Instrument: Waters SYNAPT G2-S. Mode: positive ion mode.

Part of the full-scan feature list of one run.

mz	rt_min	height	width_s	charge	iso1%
457.109	1.41	5.0e2	13	-	-
151.123	1.43	1.6e3	11	-	-
299.952	1.43	1.4e3	11	-	-
267.136	1.43	1.4e3	17	-	-
283.978	1.43	1.2e3	17	-	-
138.091	1.43	1.1e3	5	-	-
249.069	1.43	8.8e2	24	-	-
315.103	1.43	8.7e2	29	-	-
473.082	1.43	8.6e2	19	-	-
228.099	1.43	8.3e2	19	-	-
511.036	1.43	7.9e2	10	-	-
244.096	1.43	7.8e2	22	-	-
331.077	1.43	7.7e2	31	-	-
249.133	1.43	7.6e2	11	-	-
373.182	1.43	6.7e2	31	-	-
337.140	1.43	6.1e2	17	-	-
193.071	1.43	5.9e2	29	-	-
515.092	1.43	5.8e2	32	-	-
268.004	1.43	5.5e2	20	-	-
234.112	1.43	5.5e2	11	-	-
190.107	1.43	5.4e2	18	-	-
208.108	1.43	5.3e2	20	-	-
186.123	1.43	5.2e2	21	-	-
345.149	1.43	5.1e2	6	-	-
335.099	1.45	2.6e3	24	1	34
284.110	1.45	2.4e3	27	-	-
246.022	1.45	2.3e3	10	-	-
374.120	1.45	2.2e3	12	-	-
282.118	1.45	2.1e3	6	1	24
293.135	1.45	2.1e3	23	1	28
180.087	1.45	1.7e3	30	-	-
455.072	1.45	1.7e3	7	-	-
230.092	1.45	1.6e3	12	-	-
413.119	1.45	1.6e3	33	-	-
285.075	1.45	1.1e3	14	-	-
179.081	1.45	1.1e3	11	-	-
216.064	1.45	1.1e3	13	-	-
308.085	1.45	1.0e3	13	-	-
273.093	1.45	1.0e3	22	-	-
249.108	1.45	9.6e2	14	-	-
284.090	1.45	9.6e2	17	-	-
219.114	1.45	9.5e2	14	-	-
227.102	1.45	9.5e2	14	-	-
251.088	1.45	9.0e2	9	-	-
168.078	1.45	8.8e2	14	-	-
332.116	1.45	7.9e2	11	-	-
358.146	1.45	7.7e2	21	-	-
211.143	1.45	7.6e2	16	-	-
299.161	1.45	7.0e2	18	-	-
389.156	1.45	7.0e2	27	-	-
321.167	1.45	6.9e2	23	-	-
286.088	1.45	6.8e2	23	-	-
176.042	1.45	6.6e2	11	-	-
310.077	1.45	6.5e2	9	-	-
161.071	1.45	6.2e2	7	-	-
272.111	1.45	6.1e2	24	-	-
269.993	1.45	6.0e2	7	-	-
238.128	1.45	5.9e2	7	-	-
192.016	1.45	5.7e2	6	-	-
128.082	1.45	5.5e2	25	-	-
256.116	1.45	5.2e2	28	-	-
236.092	1.45	4.8e2	6	-	-
270.076	1.47	1.9e3	24	-	-
417.117	1.47	1.9e3	7	-	-
212.164	1.47	1.7e3	7	-	-
170.081	1.47	1.7e3	32	-	-
119.035	1.47	1.6e3	11	-	-
301.126	1.47	1.5e3	8	-	-
200.106	1.47	1.5e3	13	-	-
295.151	1.47	1.4e3	29	-	-
195.076	1.47	1.4e3	11	-	-
283.073	1.47	1.1e3	15	-	-
270.094	1.47	1.0e3	18	-	-
182.081	1.47	9.9e2	23	-	-
439.099	1.47	9.3e2	6	-	-
372.076	1.47	8.9e2	24	-	-
214.107	1.47	8.8e2	34	-	-
207.149	1.47	8.4e2	7	-	-
423.198	1.47	8.3e2	8	-	-
279.137	1.47	8.0e2	25	-	-
284.149	1.47	7.4e2	13	-	-
411.196	1.47	7.1e2	10	-	-
352.079	1.47	6.6e2	12	-	-
231.082	1.47	6.5e2	10	-	-
309.167	1.47	6.4e2	25	-	-
128.070	1.47	6.4e2	18	-	-
150.066	1.47	6.3e2	26	-	-
206.154	1.47	6.3e2	16	-	-
286.107	1.47	6.3e2	18	-	-
247.108	1.47	6.2e2	10	-	-
254.138	1.47	6.1e2	15	-	-
172.096	1.47	6.0e2	10	-	-
232.154	1.47	6.0e2	14	-	-
178.122	1.47	5.9e2	17	-	-
158.117	1.47	5.9e2	14	-	-
316.120	1.47	5.8e2	13	-	-
323.126	1.47	5.7e2	13	-	-
367.136	1.47	5.7e2	7	-	-
176.044	1.47	5.6e2	6	-	-
197.091	1.47	5.6e2	5	-	-
127.123	1.47	5.5e2	16	-	-
163.111	1.47	5.5e2	16	-	-
467.060	1.47	5.4e2	17	-	-
268.153	1.47	5.4e2	13	-	-
135.055	1.47	5.4e2	18	-	-
345.090	1.47	5.2e2	9	-	-
328.211	1.47	4.9e2	12	-	-
290.098	1.47	4.8e2	10	-	-
299.053	1.47	4.7e2	7	-	-
230.138	1.48	2.5e3	14	1	27
372.236	1.48	2.4e3	23	1	27
244.117	1.48	2.2e3	14	-	-
287.145	1.48	1.6e3	19	-	-
197.102	1.48	1.5e3	25	-	-
240.268	1.48	1.4e3	28	-	-
211.108	1.48	1.3e3	8	-	-
239.103	1.48	1.3e3	12	-	-
137.059	1.48	1.2e3	13	-	-
515.536	1.48	1.2e3	20	-	-
251.102	1.48	1.2e3	9	-	-
204.123	1.48	1.1e3	5	-	-
123.079	1.48	1.1e3	13	-	-
345.130	1.48	1.0e3	10	-	-
205.099	1.48	9.7e2	10	-	-
163.075	1.48	9.1e2	12	-	-
148.076	1.48	8.6e2	9	-	-
245.127	1.48	8.5e2	14	-	-
299.158	1.48	7.5e2	15	-	-
192.138	1.48	7.5e2	14	-	-
242.138	1.48	7.1e2	8	-	-
354.985	1.48	6.8e2	18	-	-
240.159	1.48	6.7e2	12	-	-
168.102	1.48	6.5e2	9	-	-
235.108	1.48	6.5e2	13	-	-
325.140	1.48	6.1e2	18	-	-
222.148	1.48	6.1e2	6	-	-
152.034	1.48	5.8e2	17	-	-
190.133	1.48	5.7e2	16	-	-
220.134	1.48	5.6e2	10	-	-
156.083	1.48	5.5e2	12	-	-
322.127	1.48	5.5e2	14	-	-
287.108	1.48	5.4e2	8	-	-
250.107	1.48	5.4e2	8	-	-
215.102	1.48	5.2e2	20	-	-
117.070	1.48	5.0e2	8	-	-
171.114	1.48	4.8e2	15	-	-
121.075	1.48	4.7e2	10	-	-
188.073	1.50	2.2e3	10	-	-
210.076	1.50	1.3e3	10	-	-
550.625	1.50	1.1e3	16	-	-
186.088	1.50	1.1e3	15	-	-
226.143	1.50	1.0e3	11	-	-
370.958	1.50	9.0e2	12	-	-
167.070	1.50	8.1e2	23	-	-
229.118	1.50	8.1e2	11	-	-
195.101	1.50	7.5e2	7	-	-
200.091	1.50	7.3e2	32	-	-
243.134	1.50	7.1e2	14	-	-
240.085	1.50	6.8e2	8	-	-
259.096	1.50	6.5e2	25	-	-
140.034	1.50	6.5e2	7	-	-
216.101	1.50	6.3e2	19	-	-
235.152	1.50	6.3e2	8	-	-
246.112	1.50	6.3e2	24	-	-
186.149	1.50	6.3e2	13	-	-
317.099	1.50	6.3e2	15	-	-
126.022	1.50	6.1e2	9	-	-
388.393	1.50	6.0e2	13	-	-
290.135	1.50	5.9e2	12	-	-
154.051	1.50	5.9e2	5	-	-
191.106	1.50	5.9e2	19	-	-
537.163	1.50	5.8e2	21	-	-
252.106	1.50	5.8e2	13	-	-
193.097	1.50	5.7e2	15	-	-
229.155	1.50	5.4e2	17	-	-
180.137	1.50	5.4e2	7	-	-
317.213	1.50	5.3e2	9	-	-
179.070	1.50	5.1e2	7	-	-
109.101	1.50	5.0e2	12	-	-
124.039	1.50	4.9e2	14	-	-
148.039	1.50	4.9e2	8	-	-
216.136	1.50	4.7e2	10	-	-
284.331	1.52	1.5e3	26	-	-
173.092	1.52	1.3e3	10	-	-
138.055	1.52	1.1e3	16	-	-
248.126	1.52	1.1e3	13	-	-
143.081	1.52	1.1e3	15	-	-
207.114	1.52	9.9e2	8	-	-
122.047	1.52	8.7e2	8	-	-
176.070	1.52	8.4e2	13	-	-
279.093	1.52	8.3e2	20	-	-
151.075	1.52	8.3e2	9	-	-
235.133	1.52	7.5e2	10	-	-
437.101	1.52	7.2e2	11	-	-
301.211	1.52	7.1e2	13	-	-
237.147	1.52	7.0e2	9	-	-
208.133	1.52	6.5e2	11	-	-
148.112	1.52	6.4e2	20	-	-
147.044	1.52	6.3e2	6	-	-
412.142	1.52	6.3e2	7	-	-
519.112	1.52	5.9e2	13	-	-
226.180	1.52	5.5e2	9	-	-
271.095	1.52	5.1e2	7	-	-
138.020	1.52	5.1e2	11	-	-
230.103	1.52	5.0e2	7	-	-
205.133	1.52	4.8e2	17	-	-
269.083	1.52	4.7e2	18	-	-
206.081	1.52	4.6e2	31	-	-
133.043	1.53	2.1e3	7	-	-
132.102	1.53	1.5e3	9	-	-
248.149	1.53	1.4e3	17	1	26
237.134	1.53	1.0e3	13	-	-
212.128	1.53	8.5e2	15	-	-
200.128	1.53	8.4e2	12	-	-
106.028	1.53	8.0e2	22	-	-
109.076	1.53	5.1e2	5	-	-
135.080	1.53	4.6e2	12	-	-
246.044	1.53	4.6e2	6	-	-
210.185	1.55	2.6e3	7	-	-
190.086	1.55	2.0e3	10	-	-
832.237	1.55	1.5e3	19	-	-
147.091	1.55	1.3e3	14	-	-
268.299	1.55	1.2e3	28	-	-
310.145	1.55	8.3e2	38	-	-
317.215	1.55	5.8e2	8	-	-
208.170	1.55	5.7e2	13	-	-
687.197	1.57	6.6e2	13	-	-
159.007	1.57	6.4e2	11	-	-
761.218	1.57	6.2e2	18	-	-
189.127	1.57	5.8e2	13	-	-
195.149	1.57	5.7e2	13	-	-
175.122	1.57	5.6e2	12	-	-
254.019	1.57	5.2e2	19	-	-
834.238	1.59	9.7e2	15	-	-
283.103	1.59	6.9e2	18	-	-
344.151	1.59	6.4e2	25	-	-
246.050	1.59	5.8e2	14	-	-
685.202	1.60	2.2e3	19	-	-
170.117	1.60	1.1e3	15	-	-
459.474	1.60	1.1e3	25	-	-
191.119	1.60	6.8e2	15	-	-
137.107	1.62	1.5e3	17	-	-
152.022	1.62	1.1e3	18	-	-
154.061	1.62	7.6e2	30	-	-
305.302	1.62	6.5e2	22	-	-
281.050	1.62	5.7e2	13	-	-
163.123	1.65	2.2e3	11	-	-
289.046	1.65	1.0e3	31	-	-
487.504	1.65	7.4e2	25	-	-
238.146	1.65	4.9e2	8	-	-
122.096	1.67	5.0e2	11	-	-
115.062	1.72	8.3e2	31	-	-
126.092	1.73	9.2e2	6	-	-
291.044	1.73	6.3e2	32	-	-
232.154	1.73	4.8e2	8	-	-
184.133	1.75	1.1e3	6	-	-
388.390	1.75	5.3e2	10	-	-
612.183	1.77	1.4e3	7	-	-
149.071	1.77	1.3e3	8	-	-
193.133	1.79	1.5e3	13	-	-
181.133	1.79	1.1e3	17	1	16
833.246	1.80	6.5e2	10	-	-
210.185	1.82	1.7e3	12	-	-
228.127	1.82	6.5e2	17	-	-
178.134	1.82	5.6e2	10	-	-
211.143	1.82	5.0e2	8	-	-
117.110	1.82	4.9e2	12	-	-
180.149	1.84	1.2e3	6	-	-
164.107	1.84	7.2e2	20	-	-
159.092	1.85	6.1e2	15	-	-
139.122	1.87	7.6e2	11	-	-
143.090	1.87	5.3e2	32	-	-
121.076	1.89	6.0e2	11	-	-
309.003	1.89	5.9e2	23	-	-
206.045	1.92	1.9e3	31	-	-
463.096	1.92	6.6e2	24	-	-
479.069	1.93	1.6e3	29	1	30
154.097	1.93	1.0e3	7	-	-
297.122	1.93	7.6e2	27	-	-
213.122	1.93	7.2e2	11	-	-
520.338	1.93	6.9e2	9	-	-
188.073	1.95	2.3e3	8	-	-
245.094	1.95	9.6e2	8	-	-
293.029	1.95	5.1e2	22	-	-
255.975	1.95	5.1e2	12	-	-
496.339	1.97	6.6e2	8	-	-
124.075	1.99	1.3e3	10	-	-
331.070	1.99	1.0e3	19	-	-
128.106	1.99	7.6e2	7	-	-
240.003	1.99	7.0e2	22	-	-
141.102	1.99	6.1e2	12	-	-
136.048	2.00	1.6e3	32	-	-
212.034	2.00	6.4e2	28	-	-
392.188	2.04	7.7e2	13	-	-
115.086	2.04	4.8e2	8	-	-
152.107	2.05	1.9e3	46	-	-
495.043	2.05	1.4e3	22	1	25
100.112	2.05	7.2e2	4	-	-
371.166	2.07	1.1e3	18	-	-
550.625	2.07	7.7e2	28	-	-
309.048	2.07	7.2e2	10	-	-
255.977	2.07	6.3e2	21	-	-
167.118	2.09	1.6e3	10	-	-
199.180	2.09	7.2e2	7	-	-
355.069	2.09	5.8e2	9	-	-
221.080	2.09	5.6e2	25	-	-
129.102	2.11	2.5e3	7	-	-
128.082	2.11	1.1e3	7	-	-
123.091	2.11	1.1e3	7	-	-
138.091	2.11	1.0e3	29	-	-
409.181	2.11	9.1e2	10	-	-
210.086	2.11	8.8e2	8	-	-
126.077	2.11	7.7e2	10	-	-
145.133	2.11	7.5e2	7	-	-
218.012	2.11	7.4e2	13	-	-
296.063	2.11	7.0e2	17	-	-
301.124	2.11	6.1e2	6	-	-
140.070	2.11	5.6e2	18	-	-
227.139	2.12	2.4e3	7	-	-
135.091	2.12	2.0e3	12	-	-
154.072	2.12	1.8e3	8	-	-
397.069	2.12	1.5e3	12	1	19
298.114	2.12	1.4e3	26	-	-
182.081	2.12	1.2e3	16	-	-
248.063	2.12	1.1e3	8	-	-
515.206	2.12	1.1e3	5	-	-
489.101	2.12	1.0e3	25	1	50
264.121	2.12	9.1e2	15	-	-
293.073	2.12	9.1e2	11	-	-
224.029	2.12	9.1e2	18	-	-
122.060	2.12	8.6e2	10	-	-
211.107	2.12	8.2e2	20	-	-
289.115	2.12	8.1e2	9	-	-
181.072	2.12	7.9e2	9	-	-
292.152	2.12	7.9e2	9	-	-
261.097	2.12	7.9e2	11	-	-
209.103	2.12	7.4e2	21	-	-
278.136	2.12	7.3e2	7	-	-
244.154	2.12	6.9e2	8	-	-
148.076	2.12	6.5e2	11	-	-
267.136	2.12	6.2e2	14	-	-
265.154	2.12	5.3e2	37	-	-
262.163	2.12	5.2e2	4	-	-
163.111	2.12	4.8e2	19	-	-
241.985	2.12	4.8e2	10	-	-
459.124	2.12	4.7e2	7	-	-
149.060	2.14	2.0e3	8	-	-
134.060	2.14	1.8e3	8	-	-
238.105	2.14	1.8e3	15	-	-
255.073	2.14	1.7e3	12	-	-
252.159	2.14	1.7e3	12	-	-
320.096	2.14	1.3e3	8	-	-
415.099	2.14	1.3e3	9	-	-
374.252	2.14	1.2e3	16	-	-
419.131	2.14	1.1e3	8	-	-
270.094	2.14	1.1e3	9	-	-
248.089	2.14	9.9e2	12	-	-
249.069	2.14	8.2e2	9	-	-
209.128	2.14	7.7e2	25	-	-
188.091	2.14	7.7e2	20	-	-
142.097	2.14	7.1e2	13	-	-
158.060	2.14	7.0e2	24	-	-
208.132	2.14	6.7e2	14	-	-
411.196	2.14	6.6e2	6	-	-
308.148	2.14	6.4e2	10	-	-
350.085	2.14	6.4e2	21	-	-
127.070	2.14	6.3e2	19	-	-
289.126	2.14	6.2e2	7	-	-
203.035	2.14	6.1e2	7	-	-
220.133	2.14	5.7e2	11	-	-
260.075	2.14	5.7e2	12	-	-
221.128	2.14	5.6e2	29	-	-
323.121	2.14	5.5e2	9	-	-
240.121	2.14	5.5e2	12	-	-
238.143	2.14	5.4e2	7	-	-
164.092	2.14	5.2e2	10	-	-
180.138	2.14	5.0e2	24	-	-
226.180	2.14	4.9e2	28	-	-
282.110	2.14	4.7e2	10	-	-
190.061	2.16	2.3e3	17	-	-
313.031	2.16	2.0e3	9	-	-
167.056	2.16	1.9e3	12	-	-
208.071	2.16	1.8e3	17	-	-
399.126	2.16	1.5e3	10	-	-
319.125	2.16	1.4e3	13	-	-
372.236	2.16	1.4e3	20	-	-
612.180	2.16	1.3e3	56	-	-
194.081	2.16	1.3e3	19	-	-
266.137	2.16	1.3e3	20	-	-
246.132	2.16	1.2e3	19	-	-
187.122	2.16	1.2e3	30	-	-
205.097	2.16	1.2e3	25	-	-
536.161	2.16	1.1e3	12	-	-
216.102	2.16	1.0e3	10	-	-
252.120	2.16	9.6e2	17	-	-
202.048	2.16	9.0e2	8	-	-
248.126	2.16	8.7e2	9	-	-
464.096	2.16	8.5e2	10	-	-
110.034	2.16	8.5e2	23	-	-
229.118	2.16	8.5e2	17	-	-
